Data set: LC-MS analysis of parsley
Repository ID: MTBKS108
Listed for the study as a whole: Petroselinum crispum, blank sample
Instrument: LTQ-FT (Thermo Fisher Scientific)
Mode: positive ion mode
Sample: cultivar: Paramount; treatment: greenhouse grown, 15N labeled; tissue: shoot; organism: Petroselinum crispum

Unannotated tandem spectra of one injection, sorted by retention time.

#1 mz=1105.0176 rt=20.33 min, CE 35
strong (>30%): 793.9222

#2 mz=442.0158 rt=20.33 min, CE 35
strong (>30%): 211.0724 217.0786 275.9973 308.0213 315.3107 322.2122 370.0942 374.7104 396.1253 424.4680

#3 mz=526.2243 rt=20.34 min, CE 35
strong (>30%): 183.0915 183.9767 364.9802
medium (5-30%): 166.2010 302.0585 305.9904 344.6577 349.9707 460.4637 508.3212

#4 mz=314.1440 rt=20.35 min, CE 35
strong (>30%): 116.8845 278.8303
medium (5-30%): 98.8869 184.0113 271.0850 278.0747 286.1556 296.0171 296.8188 300.1453

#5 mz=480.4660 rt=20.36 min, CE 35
strong (>30%): 182.0185 182.9742 184.0148
medium (5-30%): 164.9500 166.0635 319.0223 346.9810 388.1461 412.7536 463.0445

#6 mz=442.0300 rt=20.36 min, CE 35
strong (>30%): 321.9319 335.9540 352.0202 381.0176 395.7728 423.8723 424.4984 433.2421
medium (5-30%): 248.0973 396.4017

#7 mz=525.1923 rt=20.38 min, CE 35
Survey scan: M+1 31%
strong (>30%): 183.0993
medium (5-30%): 164.9434
weak (<5%): 287.1186 344.8262 362.2211 389.1989 390.9399 494.9577

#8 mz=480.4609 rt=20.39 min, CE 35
strong (>30%): 182.0229 182.9949 184.0106
medium (5-30%): 147.1191 165.1010 166.1104 304.2278 326.3903 345.9098 389.0112

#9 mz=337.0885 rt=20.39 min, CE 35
strong (>30%): 291.1484 319.1588
medium (5-30%): 125.0567 145.0540 272.1513 274.9378 276.7705 293.1646 301.0297 309.1705

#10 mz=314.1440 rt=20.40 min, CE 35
strong (>30%): 117.0303
medium (5-30%): 98.9163 271.1555 279.2006 295.7905 297.1631 300.1603
weak (<5%): 261.0334 269.2483 299.2581

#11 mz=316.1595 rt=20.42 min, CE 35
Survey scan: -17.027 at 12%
strong (>30%): 136.9845 298.7917
medium (5-30%): 271.0458 298.1905
weak (<5%): 187.1200 272.1335 279.7910 280.9598 296.1251 307.1979

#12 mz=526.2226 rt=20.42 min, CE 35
strong (>30%): 165.0745 182.9477 184.1254 352.0599 365.1824
medium (5-30%): 165.9109 350.0353 363.9012 435.0511 490.2960

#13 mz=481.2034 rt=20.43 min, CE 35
strong (>30%): 182.9695
medium (5-30%): 164.8869
weak (<5%): 137.0559 146.9783 463.0227

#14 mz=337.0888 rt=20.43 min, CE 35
strong (>30%): 319.0290
medium (5-30%): 114.8373 177.0303 233.0203 272.2469 289.0292 291.0707 292.9751 309.3139 318.1906

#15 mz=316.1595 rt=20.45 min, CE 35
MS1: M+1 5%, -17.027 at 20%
strong (>30%): 136.9612
medium (5-30%): 119.0627 271.0286
weak (<5%): 100.9429 116.9792 269.9733 272.1088 273.2982 286.2013 295.9341

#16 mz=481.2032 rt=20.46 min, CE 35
strong (>30%): 182.9954
medium (5-30%): 165.0519
weak (<5%): 137.0964 147.0626

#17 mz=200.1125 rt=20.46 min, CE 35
strong (>30%): 158.9167 183.0879
medium (5-30%): 83.9660 97.0857 98.0226 127.9928 153.9720 156.0651 164.0979 172.1285

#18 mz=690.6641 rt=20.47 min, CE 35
strong (>30%): 306.0892 352.0781 528.1060
medium (5-30%): 304.8438 366.1780 529.0726 586.0644

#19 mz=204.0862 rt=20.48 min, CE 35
strong (>30%): 59.8908 114.0043 125.9817 145.0268 168.0123 185.9672 186.9923
medium (5-30%): 138.0743 156.0205 163.0064

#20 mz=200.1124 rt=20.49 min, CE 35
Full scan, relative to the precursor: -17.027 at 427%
strong (>30%): 158.8974 182.0386 183.0070
medium (5-30%): 84.0382 88.1155 98.0115 112.0746 156.8985 172.1400 190.8057

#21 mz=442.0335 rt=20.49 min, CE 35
strong (>30%): 308.0926 321.8054 351.9542 358.7647 381.4072 397.4619 423.8136 424.8230
medium (5-30%): 326.0009 395.8835

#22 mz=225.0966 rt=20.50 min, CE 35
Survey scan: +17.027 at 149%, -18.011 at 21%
strong (>30%): 207.0170 208.9549
medium (5-30%): 160.9737 179.0281 189.0381
weak (<5%): 86.9596 104.9404 118.8972 165.0549 197.1645

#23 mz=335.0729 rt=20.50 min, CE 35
strong (>30%): 260.9890 289.0845 317.1003
medium (5-30%): 172.0224 173.1136 233.1982 235.2290 237.0499 257.0450 305.1226

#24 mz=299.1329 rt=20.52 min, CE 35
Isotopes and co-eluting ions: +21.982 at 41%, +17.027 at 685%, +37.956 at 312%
strong (>30%): 136.9769 281.2814 282.9843
medium (5-30%): 101.0916 118.9534 123.1152 237.0437 253.1989 263.1781 284.0753

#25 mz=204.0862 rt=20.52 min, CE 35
strong (>30%): 59.9397 113.9153 125.9722 145.0038 167.9678 186.0543 187.1257
medium (5-30%): 84.9088 155.9726 162.9693

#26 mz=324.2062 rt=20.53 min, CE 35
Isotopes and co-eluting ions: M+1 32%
strong (>30%): 268.1462
weak (<5%): 212.0568 278.9967

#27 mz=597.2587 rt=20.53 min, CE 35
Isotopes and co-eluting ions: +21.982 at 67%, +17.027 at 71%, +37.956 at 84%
strong (>30%): 184.0687 395.8239 412.9363 464.9273 493.2735
medium (5-30%): 188.8914 299.0569 315.1855 329.1819 509.3068

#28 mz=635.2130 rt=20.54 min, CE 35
strong (>30%): 353.2272
medium (5-30%): 190.9696 311.1991 326.7230 472.3656 521.1284 546.2493 591.1778

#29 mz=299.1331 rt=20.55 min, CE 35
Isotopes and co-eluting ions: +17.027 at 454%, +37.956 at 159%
strong (>30%): 137.0010 281.2422 283.1053
medium (5-30%): 119.1140 194.9730 239.2627 253.1478 284.0990 289.9730 297.1605

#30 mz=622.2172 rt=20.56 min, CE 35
strong (>30%): 322.8224
medium (5-30%): 211.0126 254.9696 264.9759 396.8412 418.8949 586.3969 587.1334 604.1600 604.7614

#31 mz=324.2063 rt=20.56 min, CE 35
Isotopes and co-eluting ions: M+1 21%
strong (>30%): 268.1558
weak (<5%): 212.1302

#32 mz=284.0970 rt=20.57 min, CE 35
strong (>30%): 248.9232
medium (5-30%): 104.9403 230.9512 247.1454 248.3090 265.3325 266.1425 269.9770
weak (<5%): 135.0422 230.2864

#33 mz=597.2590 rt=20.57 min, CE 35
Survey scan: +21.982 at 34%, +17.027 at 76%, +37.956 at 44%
strong (>30%): 183.1225 184.0170 185.2140 463.1232 466.7089 579.3345
medium (5-30%): 298.7696 412.8968 449.3345 454.4879

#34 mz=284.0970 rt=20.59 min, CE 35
strong (>30%): 248.7717
medium (5-30%): 104.8487 230.8669 266.1069
weak (<5%): 94.9860 126.8710 149.1161 247.2548 266.9472 270.0451

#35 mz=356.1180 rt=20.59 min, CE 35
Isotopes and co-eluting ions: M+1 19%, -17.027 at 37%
strong (>30%): 177.0616
medium (5-30%): 141.0238 314.2604
weak (<5%): 207.1551 296.1623 310.7602 315.1744 331.8763 342.3366 347.0372

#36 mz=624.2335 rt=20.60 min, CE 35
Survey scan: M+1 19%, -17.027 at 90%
strong (>30%): 606.8218
medium (5-30%): 284.8570 324.8918 474.4579 475.0853 605.7336
weak (<5%): 416.3668 439.1812 456.7670 534.2023

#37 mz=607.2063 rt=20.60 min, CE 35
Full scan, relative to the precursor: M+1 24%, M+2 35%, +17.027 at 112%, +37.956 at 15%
strong (>30%): 284.7897 457.0208 474.8184 588.9916
medium (5-30%): 254.7471 322.2309 323.0048 325.1855 417.2307 473.8655

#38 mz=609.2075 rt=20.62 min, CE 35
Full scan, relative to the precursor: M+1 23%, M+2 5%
strong (>30%): 265.1966 310.9926 447.1329 573.1392 591.0640 593.2018
medium (5-30%): 296.8076 301.0543 341.0369 475.0529

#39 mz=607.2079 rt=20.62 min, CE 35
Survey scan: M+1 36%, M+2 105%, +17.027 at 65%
strong (>30%): 284.7757 342.7689 474.8528
medium (5-30%): 311.2146 322.7359 325.1786 416.8313 444.9981 456.9406 589.2309

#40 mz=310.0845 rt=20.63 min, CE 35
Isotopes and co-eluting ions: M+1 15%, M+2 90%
strong (>30%): 179.9442 181.0327
medium (5-30%): 161.9658 162.9763 233.9814 235.0651 292.1149
weak (<5%): 145.0091 274.1804 291.0685

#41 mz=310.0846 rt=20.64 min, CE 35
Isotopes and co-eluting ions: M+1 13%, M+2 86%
strong (>30%): 179.9984 180.9826
medium (5-30%): 161.9058 162.9611 234.0269 234.9954 292.0908
weak (<5%): 144.9672 274.1409 291.1035

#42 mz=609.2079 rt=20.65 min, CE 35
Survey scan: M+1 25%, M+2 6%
strong (>30%): 265.0747 311.1134 354.9106 593.2348
medium (5-30%): 365.2820 373.1824 476.3295 541.2502 548.8434 589.2394

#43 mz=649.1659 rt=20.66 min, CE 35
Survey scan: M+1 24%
strong (>30%): 311.1701 350.9437 353.0950 389.0864 516.9659 519.1666 605.5552 631.3224
medium (5-30%): 260.8937 413.3250

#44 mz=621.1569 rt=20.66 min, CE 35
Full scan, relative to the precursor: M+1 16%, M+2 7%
strong (>30%): 311.0513
medium (5-30%): 603.3460
weak (<5%): 181.0932 234.9688 293.2031 309.8680 312.1324 323.0519 481.3323 602.3608

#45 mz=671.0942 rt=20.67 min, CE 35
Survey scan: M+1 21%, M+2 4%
strong (>30%): 529.0417 546.9951
medium (5-30%): 237.1189 528.2266 546.1784
weak (<5%): 415.0393 433.0648 530.0396 548.1049

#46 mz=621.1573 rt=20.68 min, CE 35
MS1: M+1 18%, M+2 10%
strong (>30%): 311.0587
medium (5-30%): 481.2522 603.2913
weak (<5%): 180.8891 235.0562 293.1286 312.1685 322.7880 387.2401 459.1356

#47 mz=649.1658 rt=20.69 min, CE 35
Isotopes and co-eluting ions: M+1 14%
strong (>30%): 311.1941 325.0428 389.0687 440.8834 469.2183 479.9222 486.5295 536.6706 619.0261 631.3040

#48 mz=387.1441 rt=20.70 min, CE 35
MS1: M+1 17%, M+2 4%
strong (>30%): 150.9673 224.9868
medium (5-30%): 133.0084 183.0001 236.8118 247.0297 255.0193 265.0443 351.1435 369.2727

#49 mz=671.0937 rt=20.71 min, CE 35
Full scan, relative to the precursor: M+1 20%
strong (>30%): 529.0522 546.9404
medium (5-30%): 528.3603
weak (<5%): 237.1066 415.1584 433.1798 449.2047 548.0084

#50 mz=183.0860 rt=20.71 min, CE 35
strong (>30%): 164.9103
medium (5-30%): 136.9939 147.0965
weak (<5%): 129.0271 141.9631

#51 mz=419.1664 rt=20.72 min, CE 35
strong (>30%): 183.0071
medium (5-30%): 137.0679 165.0229
weak (<5%): 146.9340 151.0775 257.1662 357.3177 375.2419 401.1399

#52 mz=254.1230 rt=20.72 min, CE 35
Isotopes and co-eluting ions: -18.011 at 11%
strong (>30%): 236.2083 236.9786
medium (5-30%): 122.9851 124.1006 162.8883 196.0783 211.9104 218.9186
weak (<5%): 151.1043 226.1342

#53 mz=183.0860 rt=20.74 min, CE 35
strong (>30%): 164.9524
medium (5-30%): 136.9832 147.0670
weak (<5%): 128.9773 141.9441

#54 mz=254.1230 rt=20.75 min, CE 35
strong (>30%): 219.0223 237.1089
medium (5-30%): 123.0084 123.9273 153.8422 163.0493 208.2600 210.1908 212.9137 226.1133

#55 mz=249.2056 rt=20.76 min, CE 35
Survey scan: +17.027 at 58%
strong (>30%): 172.9495 231.0775
medium (5-30%): 100.9295 115.0530 116.9209 148.9854 151.0993 174.9848 203.0639 212.9972

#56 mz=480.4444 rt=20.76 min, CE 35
strong (>30%): 182.0809 182.8718 184.0449 305.0202 462.0640
medium (5-30%): 164.9783 261.0847 348.1994 362.1541 463.1518

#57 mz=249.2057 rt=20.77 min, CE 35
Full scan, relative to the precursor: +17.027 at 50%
strong (>30%): 114.9252 172.9261 231.0971
medium (5-30%): 117.0544 149.1099 151.0112 161.0665 174.8888 203.0914 220.9883

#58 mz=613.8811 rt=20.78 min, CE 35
strong (>30%): 269.0658 298.6719
medium (5-30%): 317.2773 351.1766 355.9086 393.1524 396.8011 402.4880 403.2646 505.3260

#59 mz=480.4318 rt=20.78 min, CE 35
strong (>30%): 164.9382 182.0305 183.0098 183.9672 305.0989 320.7255 390.0979 437.2344 461.9768
medium (5-30%): 421.0932

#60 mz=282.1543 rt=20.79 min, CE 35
strong (>30%): 200.0309 226.9256 235.9109 249.9450 263.9782 265.9545
medium (5-30%): 152.8549 192.0866 239.2244 251.8741
